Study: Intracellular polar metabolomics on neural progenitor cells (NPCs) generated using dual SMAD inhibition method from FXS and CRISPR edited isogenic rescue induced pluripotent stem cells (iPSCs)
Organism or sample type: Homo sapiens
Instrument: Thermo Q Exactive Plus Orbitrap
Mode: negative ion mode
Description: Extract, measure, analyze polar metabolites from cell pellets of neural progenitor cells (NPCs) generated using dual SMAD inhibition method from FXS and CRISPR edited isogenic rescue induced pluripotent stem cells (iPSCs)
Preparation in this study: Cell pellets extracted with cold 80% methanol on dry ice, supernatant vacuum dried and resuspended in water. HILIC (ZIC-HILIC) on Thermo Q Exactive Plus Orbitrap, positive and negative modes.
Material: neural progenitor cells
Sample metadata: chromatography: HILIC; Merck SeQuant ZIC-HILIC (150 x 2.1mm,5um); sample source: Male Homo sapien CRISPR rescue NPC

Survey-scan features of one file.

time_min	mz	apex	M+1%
7.63	346.891	6.0e5	15
7.63	276.932	5.6e5	-
7.63	198.954	5.3e5	-
7.63	304.063	5.3e5	13
7.63	399.144	4.7e5	17
7.63	289.909	3.5e5	-
7.63	148.863	2.4e5	-
7.63	430.836	2.4e5	32
7.63	259.921	2.1e5	10
7.63	293.891	2.1e5	-
7.63	329.923	2.1e5	-
7.63	245.125	1.9e5	7
7.63	442.867	1.9e5	-
7.63	311.912	1.9e5	-
7.63	312.899	1.8e5	20
7.63	171.077	1.4e5	-
7.63	197.957	1.3e5	-
7.63	102.018	1.1e5	-
7.63	335.902	1.1e5	-
7.63	444.864	1.0e5	-
7.63	396.865	1.0e5	30
7.63	412.825	9.7e4	30
7.63	190.892	9.1e4	-
7.63	143.047	8.7e4	-
7.63	155.946	8.1e4	-
7.63	281.036	7.1e4	-
7.63	368.883	7.1e4	-
7.64	377.086	7.3e5	-
7.64	346.879	3.2e5	22
7.64	336.899	3.1e5	-
7.64	311.902	2.5e5	-
7.64	508.813	1.5e5	36
7.64	424.856	1.1e5	28
7.64	352.858	9.8e4	-
7.64	448.846	7.3e4	36
7.66	312.908	7.0e5	29
7.66	144.869	6.4e5	-
7.66	82.945	4.0e5	-
7.66	91.029	3.3e5	-
7.66	294.888	1.3e5	-
7.66	108.901	1.1e5	-
7.66	286.049	9.6e4	-
7.66	252.942	8.9e4	-
7.66	269.901	7.8e4	-
7.66	315.905	7.8e4	-
7.66	344.110	2.6e5	11
7.66	270.899	2.3e5	-
7.68	330.919	7.6e5	28
7.68	162.842	7.3e5	-
7.68	128.932	7.2e5	-
7.68	92.024	6.6e5	-
7.68	122.035	5.8e5	-
7.68	197.022	5.8e5	-
7.68	105.018	5.6e5	-
7.68	268.902	5.1e5	-
7.68	159.067	4.8e5	-
7.68	107.024	4.5e5	-
7.68	147.067	4.1e5	-
7.68	211.931	3.7e5	-
7.68	165.836	3.7e5	-
7.68	110.035	3.3e5	-
7.68	82.040	3.3e5	-
7.68	321.049	3.2e5	9
7.68	162.066	3.2e5	-
7.68	84.942	3.0e5	-
7.68	108.019	2.7e5	-
7.68	212.928	2.6e5	-
7.68	177.077	2.3e5	-
7.68	199.019	2.3e5	-
7.68	173.082	2.2e5	-
7.68	146.035	2.0e5	-
7.68	188.057	1.9e5	-
7.68	103.002	1.8e5	-
7.68	116.024	1.7e5	-
7.68	130.035	1.7e5	-
7.68	408.899	1.5e5	-
7.68	123.019	1.5e5	-
7.68	166.061	1.5e5	-
7.68	210.078	1.5e5	-
7.68	150.030	1.3e5	-
7.68	367.886	1.3e5	-
7.68	199.072	1.3e5	-
7.68	438.985	1.2e5	-
7.68	185.082	1.2e5	-
7.68	150.041	1.2e5	-
7.68	220.083	1.1e5	-
7.68	179.034	1.0e5	-
7.68	277.931	9.5e4	-
7.68	337.898	8.9e4	-
7.68	156.029	8.2e4	-
7.68	345.080	7.3e4	-
7.68	244.023	7.2e4	-
7.68	319.007	7.5e5	16
7.68	283.030	6.2e5	13
7.68	318.010	1.9e5	-
7.68	245.114	1.2e5	-
7.68	259.094	8.1e4	-
7.70	239.077	3.8e5	7
7.70	170.045	2.8e5	-
7.70	279.039	2.5e5	-
7.70	379.083	2.2e5	-
7.70	121.032	2.0e5	-
7.70	282.033	1.9e5	-
7.70	303.070	1.8e5	-
7.70	138.019	1.7e5	-
7.70	360.011	1.7e5	-
7.70	94.976	1.2e5	-
7.70	358.126	1.2e5	-
7.70	161.008	1.1e5	-
7.70	134.017	9.3e4	-
7.70	227.067	8.4e4	-
7.70	126.019	8.3e4	-
7.70	233.043	7.4e4	-
7.71	360.087	7.7e5	18
7.71	361.007	5.3e5	13
7.71	261.055	3.0e5	11
7.73	149.045	3.6e5	-
7.73	142.050	3.5e5	-
7.73	146.045	3.5e5	-
7.73	116.034	3.0e5	-
7.73	332.045	2.9e5	-
7.73	187.097	1.6e5	-
7.73	243.045	1.6e5	-
7.73	217.019	1.5e5	-
7.73	330.077	1.4e5	-
7.73	256.059	1.2e5	-
7.73	174.040	1.2e5	-
7.73	130.929	1.1e5	-
7.73	217.021	1.1e5	-
7.73	143.070	9.1e4	-
7.73	249.055	7.1e4	-
7.73	369.121	4.3e5	17
7.73	368.125	1.0e5	-
7.75	226.012	6.3e5	11
7.75	145.013	3.9e5	-
7.75	112.987	3.3e5	-
7.75	164.835	3.0e5	-
7.75	210.983	2.7e5	-
7.75	167.836	1.6e5	-
7.75	152.034	1.4e5	-
7.75	132.041	1.3e5	-
7.75	174.012	1.2e5	-
7.75	170.832	1.1e5	-
7.75	166.050	1.0e5	-
7.75	245.078	9.1e4	-
7.75	400.080	8.9e4	-
7.75	157.061	7.0e4	-
7.75	380.094	7.0e4	-
7.77	208.985	7.6e5	-
7.77	199.804	7.2e5	-
7.77	201.801	1.6e5	-
7.77	94.991	1.3e5	-
7.77	181.061	8.5e4	-
7.80	293.010	6.0e5	7
7.80	91.029	5.7e5	-
7.80	193.065	3.0e5	-
7.80	95.012	1.5e5	-
7.82	257.819	4.4e5	-
7.82	211.001	3.1e5	-
7.82	72.008	1.6e5	-
7.82	96.055	1.1e5	-
7.82	157.030	9.8e4	-
7.82	275.000	8.5e4	-
7.83	255.822	3.9e5	-
7.83	259.816	1.4e5	-
7.85	160.061	2.4e5	-
7.85	212.020	1.3e5	-
7.85	137.023	1.2e5	-
7.85	148.014	1.1e5	-
7.85	195.058	1.0e5	-
7.85	211.075	9.3e4	-
7.85	136.039	7.5e4	-
7.87	135.049	5.4e5	-
7.87	664.119	4.2e5	27
7.87	383.100	2.7e5	-
7.87	177.040	2.2e5	-
7.87	230.067	1.3e5	-
7.87	166.061	1.0e5	-
7.87	185.111	8.5e4	-
7.87	157.086	7.5e4	-
7.87	382.104	7.2e4	-
7.89	107.024	3.3e5	-
7.89	82.040	3.1e5	-
7.89	138.066	1.7e5	-
7.89	185.082	1.7e5	-
7.89	108.055	1.3e5	-
7.89	183.067	1.3e5	-
7.89	191.056	1.3e5	-
7.89	203.056	1.2e5	-
7.89	156.056	1.2e5	-
7.89	150.030	1.2e5	-
7.89	120.019	1.1e5	-
7.89	111.055	1.1e5	-
7.89	239.023	1.0e5	-
7.89	155.045	8.2e4	-
7.89	179.034	7.9e4	-
7.89	155.058	7.3e4	-
7.90	292.017	1.3e5	-
7.90	271.103	1.0e5	-
7.92	245.043	2.9e5	-
